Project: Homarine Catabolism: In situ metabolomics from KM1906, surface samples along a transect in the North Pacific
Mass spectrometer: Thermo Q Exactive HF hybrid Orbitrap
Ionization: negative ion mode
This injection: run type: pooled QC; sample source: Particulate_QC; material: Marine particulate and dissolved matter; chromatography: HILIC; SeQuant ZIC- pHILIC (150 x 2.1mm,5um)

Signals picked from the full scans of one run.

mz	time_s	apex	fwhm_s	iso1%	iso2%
274.897	993	8.7e4	89	-	-
99.044	993	5.6e4	10	-	-
274.881	994	2.6e5	21	-	-
81.045	994	1.6e5	11	-	-
152.046	994	1.1e5	9	-	-
116.024	994	9.3e4	25	-	-
110.024	994	6.3e4	13	-	-
184.062	994	5.9e4	11	-	-
108.056	994	5.8e4	10	-	-
92.024	995	3.2e5	7	-	-
65.013	995	3.2e5	9	-	-
148.051	995	2.9e5	10	-	-
66.009	995	2.3e5	16	-	-
65.997	995	1.9e5	15	-	-
175.062	995	1.5e5	9	-	-
177.077	995	1.4e5	7	-	-
90.009	995	1.1e5	9	-	-
160.051	995	8.6e4	18	-	-
69.008	995	7.8e4	24	-	-
118.932	995	7.7e4	10	-	-
210.991	995	7.5e4	10	-	-
429.838	995	7.2e4	13	-	-
94.029	995	6.3e4	9	-	-
131.035	996	2.3e5	11	-	-
171.067	996	1.9e5	10	-	-
270.889	996	1.5e5	24	-	-
149.046	996	1.3e5	9	-	-
202.073	996	1.0e5	7	-	-
97.040	996	9.0e4	10	-	-
216.089	996	7.2e4	11	-	-
135.035	996	6.6e4	9	-	-
191.056	996	6.6e4	9	-	-
165.077	996	6.3e4	11	-	-
334.864	996	5.3e4	12	-	-
119.024	997	8.6e4	13	-	-
162.066	998	1.5e5	29	-	-
147.067	998	1.3e5	8	-	-
164.046	998	8.3e4	16	-	-
452.876	998	6.8e4	8	-	-
235.121	998	5.7e4	7	-	-
93.020	998	5.4e4	9	-	-
82.040	999	1.8e5	10	-	-
144.056	999	1.1e5	6	-	-
166.061	999	8.5e4	15	-	-
67.029	999	6.3e4	7	-	-
151.050	999	6.2e4	9	-	-
111.936	999	5.8e4	21	-	-
138.030	999	5.7e4	7	-	-
146.024	1000	7.3e4	25	-	-
61.036	1000	7.0e4	21	-	-
61.017	1001	2.9e5	4	-	-
212.235	1001	9.7e4	13	-	-
94.992	1002	9.4e4	97	-	-
206.163	1002	6.7e4	7	-	-
171.102	1002	5.5e4	7	-	-
209.934	1004	1.2e5	9	-	-
366.927	1004	1.1e5	75	-	-
237.124	1004	9.5e4	98	-	-
340.930	1004	7.9e4	34	-	-
280.903	1004	6.7e4	9	-	-
259.921	1004	5.3e4	8	-	-
211.277	1005	1.1e5	54	-	-
147.029	1005	1.0e5	33	-	-
260.873	1005	8.2e4	23	-	-
338.895	1005	7.2e4	33	-	-
94.029	1005	5.9e4	8	-	-
120.056	1006	3.4e5	4	-	-
136.051	1006	2.9e5	4	-	-
150.066	1006	2.8e5	4	-	-
130.040	1006	2.7e5	4	-	-
141.000	1006	2.3e5	203	-	-
157.051	1006	1.9e5	4	-	-
198.078	1006	1.1e5	22	-	-
133.040	1006	9.8e4	13	-	-
320.896	1006	9.5e4	54	-	-
227.057	1006	8.1e4	39	-	-
172.062	1006	5.7e4	7	-	-
72.008	1006	5.4e4	14	-	-
201.078	1007	6.4e4	13	-	-
234.932	1007	1.3e5	68	-	-
88.003	1007	5.6e4	15	-	-
235.953	1008	1.6e5	48	-	-
195.051	1008	1.1e5	40	-	-
420.855	1008	5.7e4	9	-	-
211.912	1009	1.2e5	12	-	-
87.008	1012	1.5e5	134	-	-
166.957	1012	1.0e5	94	-	-
110.939	1012	8.7e4	45	-	-
227.019	1013	9.6e4	28	-	-
283.630	1013	5.7e4	33	-	-
144.975	1014	8.9e4	39	-	-
145.051	1015	3.8e5	6	-	-
65.013	1015	2.9e5	6	-	-
82.029	1015	2.7e5	5	-	-
122.035	1015	2.4e5	6	-	-
134.035	1015	2.3e5	7	-	-
98.024	1015	1.7e5	25	-	-
107.024	1015	1.6e5	8	-	-
66.008	1015	1.6e5	8	-	-
458.840	1015	7.9e4	51	-	-
380.863	1015	7.9e4	50	-	-
108.056	1015	5.8e4	13	-	-
276.932	1016	1.0e5	24	-	-
148.112	1016	9.2e4	48	-	-
325.184	1016	8.7e4	24	-	-
349.902	1016	7.7e4	20	-	-
94.029	1016	6.8e4	19	-	-
209.009	1016	6.6e4	10	-	-
139.050	1016	6.4e4	6	-	-
151.039	1016	5.3e4	23	-	-
194.939	1017	3.1e5	63	-	-
61.001	1017	2.3e5	8	-	-
61.017	1017	1.5e5	25	-	-
227.202	1017	7.0e4	24	-	-
234.921	1018	1.4e5	41	-	-
294.904	1018	5.2e4	12	-	-
61.115	1019	1.4e5	15	-	-
293.176	1019	5.2e4	30	-	-
129.091	1020	2.2e5	37	-	-
134.972	1020	2.0e5	68	-	-
122.966	1021	2.0e5	54	-	-
121.051	1021	3.9e5	8	-	-
171.067	1021	3.6e5	8	-	-
150.066	1021	2.4e5	8	-	-
152.985	1021	1.3e5	24	-	-
198.078	1021	1.1e5	13	-	-
173.082	1021	1.0e5	19	-	-
146.071	1021	9.3e4	15	-	-
292.891	1023	3.0e5	52	-	-
66.008	1023	1.9e5	4	-	-
122.035	1024	2.2e5	8	-	-
112.998	1024	7.0e4	11	-	-
287.953	1024	5.6e4	9	-	-
127.050	1024	5.5e4	10	-	-
69.008	1024	5.4e4	9	-	-
293.891	1025	8.5e4	20	-	-
144.056	1026	9.3e4	18	-	-
280.903	1026	6.4e4	18	-	-
138.940	1026	5.4e4	16	-	-
214.080	1027	3.6e5	17	-	-
287.912	1027	6.4e4	5	-	-
259.921	1027	5.3e4	6	-	-
156.954	1028	1.5e5	52	-	-
394.974	1028	1.0e5	37	-	-
135.035	1029	6.1e4	15	-	-
310.902	1030	4.1e5	41	-	-
214.080	1030	3.7e5	80	-	-
162.959	1030	2.6e5	50	-	-
228.932	1030	1.9e5	63	-	-
164.951	1031	7.0e4	16	-	-
312.899	1031	7.0e4	21	-	-
156.943	1032	1.3e5	68	-	-
311.902	1032	9.0e4	47	-	-
475.842	1032	6.6e4	39	-	-
398.873	1033	8.5e4	58	-	-
93.033	1034	2.4e5	171	-	-
155.946	1034	1.9e5	49	-	-
188.939	1034	1.6e5	42	-	-
212.235	1034	1.0e5	21	-	-
415.875	1034	5.8e4	7	-	-
340.930	1034	5.6e4	4	-	-
174.954	1035	3.0e5	52	-	-
61.017	1035	2.7e5	9	-	-
242.176	1035	6.1e4	25	-	-
270.889	1035	5.6e4	5	-	-
233.924	1036	1.8e5	45	-	-
134.071	1036	5.8e4	6	-	-
61.017	1038	1.5e5	16	-	-
260.873	1038	9.7e4	8	-	-
79.956	1039	4.0e5	4	-	-
348.903	1039	3.9e5	6	-	-
254.882	1039	1.8e5	3	-	-
330.892	1039	1.3e5	6	-	-
228.070	1039	1.3e5	10	-	-
128.034	1039	1.2e5	7	-	-
72.992	1039	9.3e4	61	-	-
426.879	1039	7.3e4	15	-	-
271.925	1039	7.2e4	8	-	-
294.993	1039	7.2e4	8	-	-
272.922	1039	6.5e4	14	-	-
287.912	1040	8.9e4	7	-	-
170.832	1040	7.5e4	7	-	-
108.039	1040	5.4e4	14	-	-
286.912	1040	4.0e5	46	-	-
210.931	1040	3.7e5	32	-	-
288.909	1040	1.7e5	45	-	-
436.858	1041	1.0e5	59	-	-
257.925	1041	8.0e4	78	-	-
458.840	1042	7.0e4	14	-	-
61.001	1044	2.4e5	15	-	-
112.984	1044	7.6e4	51	-	-
204.088	1044	7.5e4	11	-	-
164.082	1044	6.6e4	33	-	-
259.921	1044	6.6e4	7	-	-
215.093	1044	6.4e4	7	-	-
312.899	1044	6.4e4	8	-	-
370.869	1045	1.6e5	33	-	-
119.024	1045	1.5e5	12	-	-
420.855	1045	6.0e4	14	-	-
396.969	1045	5.3e4	7	-	-
